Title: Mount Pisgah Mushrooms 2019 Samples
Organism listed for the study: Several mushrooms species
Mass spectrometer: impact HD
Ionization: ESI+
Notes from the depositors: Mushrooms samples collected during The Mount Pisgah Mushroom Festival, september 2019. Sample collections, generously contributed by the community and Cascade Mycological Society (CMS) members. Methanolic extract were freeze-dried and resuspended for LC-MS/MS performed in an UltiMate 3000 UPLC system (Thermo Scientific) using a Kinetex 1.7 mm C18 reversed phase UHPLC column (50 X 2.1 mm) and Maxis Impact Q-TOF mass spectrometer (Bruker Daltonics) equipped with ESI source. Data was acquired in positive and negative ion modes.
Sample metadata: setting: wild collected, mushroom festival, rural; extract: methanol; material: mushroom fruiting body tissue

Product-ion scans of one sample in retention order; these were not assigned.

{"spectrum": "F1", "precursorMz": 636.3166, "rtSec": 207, "peakList": {"75.9910": 2, "99.0532": 2, "109.0746": 2, "139.0885": 11, "151.0895": 19, "152.0926": 2, "155.0845": 11, "162.0007": 8, "173.0969": 5, "177.0121": 4, "177.1085": 3, "179.0285": 17, "233.0439": 5, "275.1877": 7, "293.1991": 100, "294.2030": 23, "295.2046": 2, "308.0800": 22, "309.0826": 3, "489.2559": 2}}

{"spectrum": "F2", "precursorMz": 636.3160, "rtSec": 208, "peakList": {"109.0740": 3, "130.0252": 2, "139.0879": 12, "151.0894": 29, "152.0927": 3, "155.0847": 10, "162.0002": 10, "173.0978": 4, "177.0132": 3, "177.1072": 5, "179.0285": 21, "180.0324": 3, "233.0428": 8, "275.1875": 7, "276.1910": 2, "293.1988": 100, "294.2028": 22, "295.2052": 3, "308.0787": 21, "309.0821": 4, "489.2593": 2}}

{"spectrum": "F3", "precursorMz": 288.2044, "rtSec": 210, "peakList": {"84.9991": 100, "86.0026": 4, "105.0422": 4, "127.0879": 3, "144.0796": 13, "229.1270": 8, "288.2047": 18}}

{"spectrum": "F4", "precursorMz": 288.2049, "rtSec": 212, "peakList": {"79.0238": 5, "84.9991": 100, "86.0018": 2, "88.0496": 2, "105.0437": 22, "106.0447": 3, "112.0867": 2, "119.0620": 2, "123.0561": 3, "123.0907": 3, "127.0846": 4, "129.0536": 3, "132.0571": 13, "144.0798": 9, "145.0997": 5, "147.0705": 2, "165.0733": 2, "176.1031": 2, "189.0288": 2, "229.1295": 7, "258.0204": 3, "288.2040": 18}}

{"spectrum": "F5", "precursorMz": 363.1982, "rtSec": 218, "peakList": {"79.0223": 2, "95.0234": 1, "105.0425": 69, "106.0466": 4, "109.0484": 2, "109.0726": 2, "144.0594": 2, "192.0499": 2, "199.1057": 10, "200.1131": 2, "218.1345": 2, "229.0815": 2, "241.1204": 11, "242.1223": 1, "259.1318": 6, "273.1725": 2, "303.1727": 2, "329.2106": 2, "345.2489": 2, "361.2129": 2, "361.2441": 3, "363.1982": 100}}

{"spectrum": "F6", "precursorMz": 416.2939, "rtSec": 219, "peakList": {"86.0317": 8, "87.0160": 5, "98.0316": 15, "105.0431": 16, "109.0749": 6, "119.0598": 5, "125.0693": 9, "130.0410": 5, "130.0599": 5, "133.0766": 6, "182.1345": 11, "198.1389": 7, "200.1457": 100, "201.1511": 18, "230.1597": 5, "277.0966": 7, "355.2328": 5, "370.2421": 6, "396.2875": 6, "397.2405": 6, "398.2829": 17, "414.2679": 14}}

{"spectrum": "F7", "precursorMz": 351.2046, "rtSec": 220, "peakList": {"81.0416": 4, "91.0267": 7, "103.0268": 4, "105.0417": 21, "107.0616": 5, "135.0929": 5, "137.0195": 4, "144.0630": 5, "145.0773": 4, "154.9886": 5, "163.0959": 7, "200.0827": 5, "213.0742": 4, "223.0545": 4, "275.2346": 4, "332.2145": 5, "333.1820": 6, "333.2419": 9, "334.2287": 8, "335.2268": 6, "349.1806": 9, "351.2020": 100}}

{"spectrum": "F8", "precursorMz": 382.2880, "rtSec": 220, "peakList": {"105.0434": 19, "106.0484": 7, "109.0496": 9, "133.0743": 6, "144.0573": 12, "151.0923": 7, "161.0774": 8, "180.1565": 26, "182.1360": 9, "216.0370": 7, "237.1500": 6, "252.1773": 9, "255.0177": 6, "282.1952": 6, "333.2443": 8, "344.2454": 8, "346.2617": 15, "363.2624": 8, "364.2777": 13, "380.2294": 7, "380.2734": 27, "382.2875": 100}}

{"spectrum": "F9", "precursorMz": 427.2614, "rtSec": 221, "peakList": {"68.0170": 2, "96.0173": 3, "105.0436": 3, "109.0737": 2, "114.0290": 45, "115.0308": 2, "118.0612": 3, "122.0732": 2, "140.0451": 2, "171.0966": 2, "180.1562": 3, "197.1123": 1, "212.1481": 2, "247.0768": 1, "364.2748": 2, "380.2685": 3, "393.2625": 2, "408.2645": 3, "424.2718": 1, "425.2451": 7, "425.2914": 4, "427.2609": 100}}

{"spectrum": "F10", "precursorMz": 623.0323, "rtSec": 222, "peakList": {"179.0290": 5, "233.0433": 4, "277.2031": 22, "278.2071": 5, "295.2152": 71, "296.2183": 15, "308.0799": 5, "331.9437": 9, "351.9506": 6, "353.9454": 5, "393.9619": 19, "413.9706": 10, "415.9679": 12, "455.9844": 15, "457.9776": 6, "475.9888": 15, "477.9846": 29, "478.9810": 4, "540.0040": 78, "541.0052": 9, "558.0153": 27, "623.0315": 100}}

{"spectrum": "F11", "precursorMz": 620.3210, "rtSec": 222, "peakList": {"179.0288": 6, "277.2039": 20, "278.2077": 4, "289.9330": 5, "295.2149": 78, "296.2196": 14, "308.0808": 7, "331.9436": 11, "333.9421": 5, "351.9524": 6, "353.9496": 5, "393.9637": 18, "413.9708": 17, "415.9654": 13, "455.9817": 15, "457.9785": 6, "475.9901": 21, "477.9856": 38, "540.0034": 100, "541.0067": 14, "558.0162": 34, "559.0187": 6}}

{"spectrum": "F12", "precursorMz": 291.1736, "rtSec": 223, "peakList": {"79.0231": 5, "95.0581": 2, "103.0268": 6, "105.0428": 100, "106.0463": 8, "151.0902": 5, "187.1029": 14, "291.1736": 85}}

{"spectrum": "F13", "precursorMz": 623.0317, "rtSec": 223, "peakList": {"162.0008": 14, "179.0282": 19, "233.0431": 6, "277.2031": 11, "289.9326": 4, "295.2158": 12, "308.0779": 5, "331.9450": 10, "351.9524": 6, "393.9644": 18, "413.9707": 11, "415.9648": 12, "455.9835": 16, "473.2629": 12, "475.9891": 18, "477.9852": 33, "540.0035": 91, "541.0051": 9, "545.2881": 7, "558.0156": 29, "620.3199": 4, "623.0314": 100}}

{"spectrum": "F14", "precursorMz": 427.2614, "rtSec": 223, "peakList": {"70.0356": 5, "96.0158": 10, "105.0445": 11, "114.0287": 100, "115.0342": 9, "115.0593": 20, "116.0441": 21, "118.0610": 6, "180.1543": 15, "196.1507": 7, "226.1274": 5, "249.1388": 5, "295.2148": 5, "297.1451": 11, "362.2558": 10, "380.2709": 14, "381.2690": 7, "393.3044": 5, "409.2083": 5, "411.3092": 8, "425.2435": 42, "427.2608": 56}}

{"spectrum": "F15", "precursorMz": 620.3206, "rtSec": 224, "peakList": {"139.0879": 8, "162.0002": 26, "179.0293": 32, "233.0427": 11, "277.2034": 13, "295.2148": 19, "331.9446": 10, "351.9520": 9, "353.2063": 9, "393.9631": 20, "413.9706": 12, "415.9676": 13, "455.2538": 6, "455.9815": 18, "457.9787": 7, "473.2632": 20, "475.9891": 20, "477.9849": 42, "540.0036": 100, "541.0076": 14, "545.2859": 13, "558.0148": 32}}

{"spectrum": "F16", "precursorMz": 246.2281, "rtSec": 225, "peakList": {"70.0333": 3, "84.9316": 1, "85.0717": 1, "88.0466": 15, "102.0633": 5, "105.0423": 1, "106.0595": 9, "112.0855": 1, "148.9910": 1, "160.0956": 1, "184.0646": 1, "184.1872": 2, "185.1912": 1, "202.1999": 6, "228.2148": 21, "229.2180": 2, "244.0847": 1, "244.1918": 2, "246.2273": 100}}

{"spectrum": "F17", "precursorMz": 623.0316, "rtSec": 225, "peakList": {"162.0006": 13, "179.0287": 19, "233.0436": 5, "277.2033": 7, "289.9317": 5, "295.2156": 10, "331.9423": 9, "351.9514": 6, "353.2074": 5, "393.9632": 18, "413.9703": 13, "415.9648": 13, "455.9835": 12, "457.9781": 5, "473.2613": 7, "475.9903": 19, "477.9840": 31, "540.0038": 77, "541.0059": 8, "545.2886": 5, "558.0147": 28, "623.0314": 100}}

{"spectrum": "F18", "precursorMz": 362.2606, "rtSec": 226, "peakList": {"135.0440": 1, "162.0701": 7, "163.0744": 1, "190.1405": 1, "218.1357": 1, "219.1453": 12, "220.1490": 2, "344.2470": 1, "360.2418": 1, "362.2608": 100}}

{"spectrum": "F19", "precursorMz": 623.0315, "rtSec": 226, "peakList": {"179.0285": 5, "289.9292": 5, "331.9450": 9, "333.9384": 4, "351.9510": 7, "353.9477": 4, "393.9645": 19, "395.9589": 4, "413.9703": 12, "415.9654": 12, "455.9848": 15, "457.9831": 6, "475.9902": 16, "477.9849": 41, "540.0042": 92, "541.0085": 12, "558.0153": 31, "623.0316": 100}}

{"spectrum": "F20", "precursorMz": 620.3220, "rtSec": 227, "peakList": {"125.9676": 5, "179.0287": 6, "269.9223": 5, "289.9297": 7, "291.9276": 6, "295.2146": 4, "331.9433": 12, "333.9371": 5, "351.9483": 8, "393.9633": 22, "395.9602": 5, "413.9700": 15, "415.9674": 12, "455.9849": 16, "457.9799": 5, "475.9883": 21, "477.9861": 38, "494.0037": 5, "540.0047": 100, "541.0065": 11, "558.0153": 32, "559.0205": 5}}

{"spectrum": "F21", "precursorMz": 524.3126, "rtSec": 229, "peakList": {"127.0076": 13, "145.0204": 17, "146.0222": 2, "263.1095": 3, "281.1194": 8, "291.1041": 5, "309.1146": 7, "353.2170": 5, "387.1973": 4, "403.2334": 3, "421.2459": 93, "422.2492": 25, "423.2480": 8, "480.3216": 100, "481.3242": 34, "482.3246": 7, "524.3107": 5}}

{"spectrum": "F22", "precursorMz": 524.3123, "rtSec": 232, "peakList": {"127.0077": 18, "145.0201": 24, "185.0779": 19, "186.0861": 7, "249.2102": 2, "277.2025": 6, "281.1207": 5, "283.1369": 3, "295.2164": 5, "296.2128": 2, "309.1166": 3, "361.2737": 3, "403.2321": 3, "421.2451": 47, "422.2488": 16, "437.2387": 3, "480.3212": 100, "481.3230": 35, "482.3274": 8, "505.3197": 2, "522.3484": 10, "524.3198": 4}}

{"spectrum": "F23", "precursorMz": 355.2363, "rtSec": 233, "peakList": {"81.0432": 5, "98.0332": 11, "105.0425": 12, "137.0393": 4, "174.0428": 3, "191.0867": 3, "227.1362": 31, "228.1382": 4, "229.0554": 4, "241.1117": 3, "261.1002": 4, "279.1122": 7, "297.1239": 8, "315.1422": 6, "320.2114": 3, "335.1870": 3, "338.2572": 4, "353.1758": 3, "353.2195": 10, "355.2350": 100}}

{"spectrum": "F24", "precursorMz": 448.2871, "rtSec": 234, "peakList": {"105.0430": 37, "136.0380": 55, "137.0223": 28, "164.0851": 5, "216.1567": 4, "234.1695": 100, "235.1721": 10, "277.2042": 2, "432.3039": 7, "448.2856": 13}}

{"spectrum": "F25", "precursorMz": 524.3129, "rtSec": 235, "peakList": {"105.0439": 4, "127.0077": 11, "128.0517": 3, "145.0205": 10, "249.1836": 3, "263.1105": 7, "281.1175": 8, "291.1071": 5, "293.2038": 3, "309.1130": 8, "403.2378": 7, "421.2452": 83, "422.2487": 33, "423.2493": 9, "437.2452": 3, "441.2991": 3, "465.2335": 4, "480.3210": 100, "481.3233": 35, "482.3250": 7, "521.3354": 3, "522.3314": 5}}

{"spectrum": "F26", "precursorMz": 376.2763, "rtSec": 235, "peakList": {"81.0398": 2, "105.0430": 5, "110.0480": 2, "130.9772": 2, "136.0748": 3, "157.0362": 2, "162.0696": 4, "174.9707": 2, "233.1591": 3, "234.0566": 2, "263.1608": 3, "293.1582": 2, "318.2320": 3, "337.1893": 2, "356.2147": 4, "357.2044": 2, "359.2567": 4, "360.2440": 3, "361.2751": 5, "374.2632": 8, "376.2760": 100}}

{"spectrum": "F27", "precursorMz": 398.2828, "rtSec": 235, "peakList": {"86.0317": 6, "95.0193": 5, "95.0574": 8, "98.0320": 6, "99.0532": 7, "107.0582": 6, "109.0745": 12, "125.0701": 7, "137.0724": 8, "139.0888": 30, "145.0783": 6, "151.0894": 100, "152.0916": 16, "155.0842": 14, "159.0974": 6, "177.1076": 18, "275.1870": 14, "285.1458": 5, "293.1983": 92, "294.1999": 18, "380.2707": 10, "398.2828": 24}}

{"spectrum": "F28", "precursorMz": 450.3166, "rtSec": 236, "peakList": {"105.0429": 55, "106.0468": 5, "136.0379": 4, "137.0224": 10, "164.0859": 8, "216.1580": 7, "234.1695": 100, "235.1731": 20, "264.1826": 3, "293.1994": 4, "306.1962": 3, "386.2977": 2, "414.2945": 2, "432.3043": 10, "433.3048": 2, "450.3163": 7}}

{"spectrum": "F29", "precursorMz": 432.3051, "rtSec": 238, "peakList": {"105.0429": 100, "106.0461": 9, "109.0744": 8, "122.0720": 9, "139.0880": 6, "151.0889": 20, "174.0738": 5, "216.1575": 32, "217.1610": 5, "230.1745": 10, "232.1883": 7, "234.1700": 13, "258.1725": 7, "293.1994": 23, "302.1986": 6, "304.1796": 8, "330.2010": 5, "386.2928": 10, "396.2826": 9, "414.2939": 39, "415.2965": 10, "432.3050": 61}}

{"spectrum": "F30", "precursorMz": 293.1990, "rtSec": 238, "peakList": {"67.0232": 3, "81.0042": 3, "81.0417": 6, "95.0216": 14, "95.0580": 10, "105.0435": 12, "107.0579": 4, "117.0443": 3, "131.0620": 7, "141.0706": 4, "145.0802": 8, "149.0731": 4, "151.0897": 100, "152.0925": 6, "153.1057": 3, "165.1096": 6, "177.1095": 3, "191.1244": 3, "202.0322": 3, "221.1420": 4, "277.1965": 4, "293.2012": 4}}
